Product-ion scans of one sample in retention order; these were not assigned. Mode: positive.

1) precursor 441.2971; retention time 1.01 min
441.296 100
371.161 20
438.244 20
439.301 14
218.068 12
438.499 12
439.143 12
406.212 12
439.241 10
407.222 10

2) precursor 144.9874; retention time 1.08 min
105.980 100
97.994 86
114.986 69
107.000 33
134.919 27
136.999 21
144.989 20
116.002 19
106.980 16
104.983 14

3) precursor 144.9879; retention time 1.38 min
97.995 100
105.981 83
114.987 67
106.999 45
116.002 38
137.002 26
134.919 19
123.991 17
115.980 10
117.003 10

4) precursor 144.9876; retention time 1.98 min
97.994 100
105.980 66
107.000 60
114.986 51
115.987 17
104.007 16
137.003 16
116.004 15
144.986 15
113.989 11

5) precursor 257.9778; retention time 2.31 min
178.945 100
134.955 38
196.956 18
107.087 15
179.963 15
180.942 12
177.946 11
135.956 10
147.123 10
213.120 10

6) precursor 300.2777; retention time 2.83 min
300.279 100
240.987 15
257.250 9
162.972 9
140.141 8
255.095 7
223.941 7
163.030 6
239.235 6
270.984 6

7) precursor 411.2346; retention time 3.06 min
411.236 100
409.221 38
365.192 22
277.141 21
337.188 13
280.158 12
221.113 11
337.247 11
259.124 11
279.153 11

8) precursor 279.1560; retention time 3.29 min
203.105 100
279.154 24
277.141 18
277.212 14
221.109 13
261.142 12
144.045 11
259.200 11
208.083 11
165.126 10

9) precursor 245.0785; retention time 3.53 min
245.078 100
168.990 36
162.973 31
203.102 30
164.967 22
145.101 13
161.089 11
159.113 10
239.098 10
209.041 10

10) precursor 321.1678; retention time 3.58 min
162.973 100
240.987 54
321.167 39
164.972 25
319.224 16
134.974 16
245.112 14
135.085 10
190.073 10
141.015 9

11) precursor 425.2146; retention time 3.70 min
425.215 100
235.130 40
391.206 29
321.168 13
223.133 11
261.148 9
392.211 8
277.136 8
307.154 8
233.154 7

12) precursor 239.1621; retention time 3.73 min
239.162 100
162.973 78
180.984 20
147.116 9
193.118 8
223.058 7
135.118 7
161.142 6
195.136 6
210.126 6

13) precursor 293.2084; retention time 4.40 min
293.210 100
247.131 48
291.156 13
160.128 13
253.087 9
253.955 9
289.737 9
221.025 8
143.935 8
219.150 8

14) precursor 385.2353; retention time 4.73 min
385.235 100
309.205 18
310.202 9
383.216 9
107.084 6
133.101 6
383.171 6
105.072 5
165.102 4
262.797 4

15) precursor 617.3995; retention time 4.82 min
331.185 100
332.185 27
313.174 13
145.021 11
187.066 11
263.120 11
152.008 10
336.136 10
188.071 10
615.374 10

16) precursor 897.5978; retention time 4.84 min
611.380 100
612.387 80
211.063 68
325.170 57
307.158 52
229.072 39
383.173 28
479.272 25
480.267 24
343.178 19

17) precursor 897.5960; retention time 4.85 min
611.380 100
211.062 93
307.160 76
325.167 75
383.168 39
612.388 37
343.174 32
308.161 26
229.076 24
331.186 22

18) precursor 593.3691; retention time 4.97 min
309.203 100
207.098 52
310.206 29
208.103 6
307.159 6
149.091 4

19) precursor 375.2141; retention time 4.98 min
375.213 100
235.130 55
290.182 25
299.168 22
189.087 15
291.157 15
236.134 13
329.171 13
211.068 12
145.016 11

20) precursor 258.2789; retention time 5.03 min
258.280 100
256.264 9
204.140 9
197.132 8
179.965 8
95.084 6
182.138 6
223.158 6
249.107 6
217.084 6

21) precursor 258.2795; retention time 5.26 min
258.279 100
191.181 8
194.079 7
183.036 7
171.070 7
173.073 6
110.973 6
154.128 6
210.193 6
149.136 6

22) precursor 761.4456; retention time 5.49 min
393.227 100
263.165 27
394.232 25
391.213 17
235.132 17
275.160 14
375.216 13
240.133 10
249.141 10
408.227 10

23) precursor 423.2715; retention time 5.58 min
423.272 100
291.191 62
179.066 34
273.182 25
263.165 21
345.204 19
292.196 19
248.178 17
235.127 15
421.245 14

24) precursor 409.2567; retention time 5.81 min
409.255 100
211.094 28
398.209 7
307.157 7
123.044 7
153.051 7
161.087 7
221.061 7
112.997 6
205.083 6

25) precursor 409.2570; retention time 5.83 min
409.258 100
211.095 13
391.246 7
323.178 4
263.164 3
125.020 2
135.052 2
249.141 2
309.200 1
241.171 1

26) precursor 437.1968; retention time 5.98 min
437.197 100
357.193 13
351.181 11
319.198 11
239.101 9
281.109 9
435.155 9
119.089 8
398.216 8
114.063 8

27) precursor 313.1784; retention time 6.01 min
313.177 100
168.072 11
250.929 10
311.172 10
214.920 10
265.252 10
90.976 10
267.165 10
235.137 9
265.096 9

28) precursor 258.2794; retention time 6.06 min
258.280 100
256.299 18
179.968 7
256.264 6
183.147 4
200.979 4
221.099 4
256.133 4
137.101 4
248.301 4

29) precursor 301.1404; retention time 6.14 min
301.141 100
245.084 10
257.245 10
144.088 9
221.230 9
221.150 8
223.973 8
134.104 8
163.142 8
220.780 8

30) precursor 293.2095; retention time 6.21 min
293.209 100
291.187 11
160.132 10
291.157 10
195.072 8
116.059 7
159.130 7
224.092 6
131.086 6
239.092 6

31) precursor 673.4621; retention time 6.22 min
359.216 100
360.215 30
341.206 19
335.198 9
243.088 9
342.214 8
103.989 7
145.028 7
245.111 7
360.260 7

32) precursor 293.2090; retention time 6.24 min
293.208 100
160.135 28
195.170 6
255.079 6
143.112 6
93.089 5
140.107 5
169.118 5
273.216 5
208.985 5

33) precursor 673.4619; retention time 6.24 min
359.216 100
257.110 23
341.206 19
245.112 17
360.217 17
361.232 13
241.096 12
359.170 12
188.073 11
337.235 9

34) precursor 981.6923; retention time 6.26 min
335.189 100
667.445 80
239.096 70
257.107 64
353.199 62
439.236 38
258.109 36
535.331 35
269.107 30
673.462 25

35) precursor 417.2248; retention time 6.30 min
337.234 100
235.129 42
338.240 24
417.225 17
263.163 14
341.216 9
319.217 9
230.127 8
236.133 8
239.095 8

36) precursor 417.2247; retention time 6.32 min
337.234 100
338.237 48
235.132 23
218.130 18
339.234 13
371.185 12
273.105 11
318.143 11
415.306 11
175.074 9

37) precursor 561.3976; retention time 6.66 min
561.397 100
217.125 11
528.499 11
327.137 9
359.162 8
226.953 8
535.134 8
288.917 8
225.118 7
427.967 7

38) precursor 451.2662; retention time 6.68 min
451.268 100
253.107 15
193.082 9
187.122 8
393.251 8
404.660 8
381.259 7
449.283 7
142.024 7
371.690 7

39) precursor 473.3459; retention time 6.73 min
473.343 100
306.944 9
256.129 8
470.782 7
180.065 7
269.234 7
367.833 7
403.276 7
267.103 7
217.078 6

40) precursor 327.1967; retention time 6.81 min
327.196 100
285.279 10
287.312 8
309.281 7
286.308 6
110.106 6
297.189 6
282.278 5
325.121 5
239.126 5

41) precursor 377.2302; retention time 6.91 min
377.230 100
309.205 32
279.157 12
310.208 5
375.217 5
280.155 3
239.123 3
149.005 2
297.100 2
47.907 2

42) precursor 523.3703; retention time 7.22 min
273.180 100
523.368 62
274.185 11
520.329 5
481.386 4

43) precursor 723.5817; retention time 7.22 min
495.372 100
267.164 74
496.373 57
285.175 57
513.378 36
653.330 30
303.185 21
268.165 17
273.180 16
304.188 14

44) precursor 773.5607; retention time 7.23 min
273.181 100
773.562 36
274.183 16
771.482 7
523.368 5

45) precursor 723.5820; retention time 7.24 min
267.162 100
495.371 61
285.174 29
273.180 28
513.382 19
496.372 17
591.358 16
268.167 15
653.323 15
409.150 11

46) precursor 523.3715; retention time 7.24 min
273.180 100
523.371 55
274.184 15
499.007 4

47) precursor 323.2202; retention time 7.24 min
323.220 100
263.198 11
301.144 3
284.142 2
321.243 2
304.209 2
262.150 2
135.120 2
321.137 2
247.098 2

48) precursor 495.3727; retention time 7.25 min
267.164 100
495.373 88
362.291 72
371.300 68
285.174 64
371.798 23
303.182 22
361.246 17
380.309 16
380.804 16

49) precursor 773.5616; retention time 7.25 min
273.181 100
773.557 74
523.373 13
274.182 12
771.487 6
275.187 5

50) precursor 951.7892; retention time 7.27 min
267.163 100
495.371 100
285.173 89
303.181 42
723.576 37
496.372 34
513.388 23
724.580 22
268.167 21
741.586 13

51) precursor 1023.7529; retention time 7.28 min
273.178 100
523.373 41
274.183 32
773.547 25
524.377 24
289.147 13
338.043 12
1023.758 12
419.132 12
457.214 11

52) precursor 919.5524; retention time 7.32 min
471.271 100
351.229 40
291.209 27
411.247 25
472.272 25
473.274 15
352.240 10
269.231 8
789.997 7
213.167 7

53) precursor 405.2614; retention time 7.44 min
405.263 100
337.233 25
294.752 8
214.917 8
338.246 8
362.152 7
281.126 7
209.227 7
227.070 7
402.753 7

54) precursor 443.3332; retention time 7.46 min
443.332 100
441.277 13
330.187 10
288.917 10
441.761 10
365.267 8
429.302 7
337.729 7
356.880 7
207.211 7

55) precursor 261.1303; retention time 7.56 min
261.130 100
259.285 20
259.204 13
258.268 8
197.018 8
177.134 8
194.223 8
259.102 8
239.095 7
250.173 7

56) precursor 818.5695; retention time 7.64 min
818.568 100
542.332 23
815.508 16
816.518 16
268.097 13
435.331 11
685.727 11
701.488 10
350.894 10
341.183 10

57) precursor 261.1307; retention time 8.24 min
261.131 100
259.161 10
259.278 8
119.046 6
136.091 5
96.113 5
135.056 5
149.068 5
197.021 5
193.057 5

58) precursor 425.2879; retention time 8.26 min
425.286 100
423.281 16
288.922 11
423.226 10
295.209 10
349.271 10
165.097 9
174.937 9
293.213 9
390.333 9

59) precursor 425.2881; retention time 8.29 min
425.288 100
288.923 15
307.182 13
220.933 11
349.274 10
245.115 9
383.193 9
423.255 9
401.005 8
263.120 8

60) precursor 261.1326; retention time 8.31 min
261.131 100
258.278 22
259.281 13
259.176 10
210.141 6
134.040 6
259.079 6
250.148 6
135.055 5
124.009 5

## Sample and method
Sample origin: Cyanobacteria
Acquired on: maXis
Preparation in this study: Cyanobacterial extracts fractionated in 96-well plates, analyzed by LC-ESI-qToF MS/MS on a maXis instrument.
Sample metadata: method: LC-ESI-qToF MS/MS, maXis
Title: Cyanobacteria
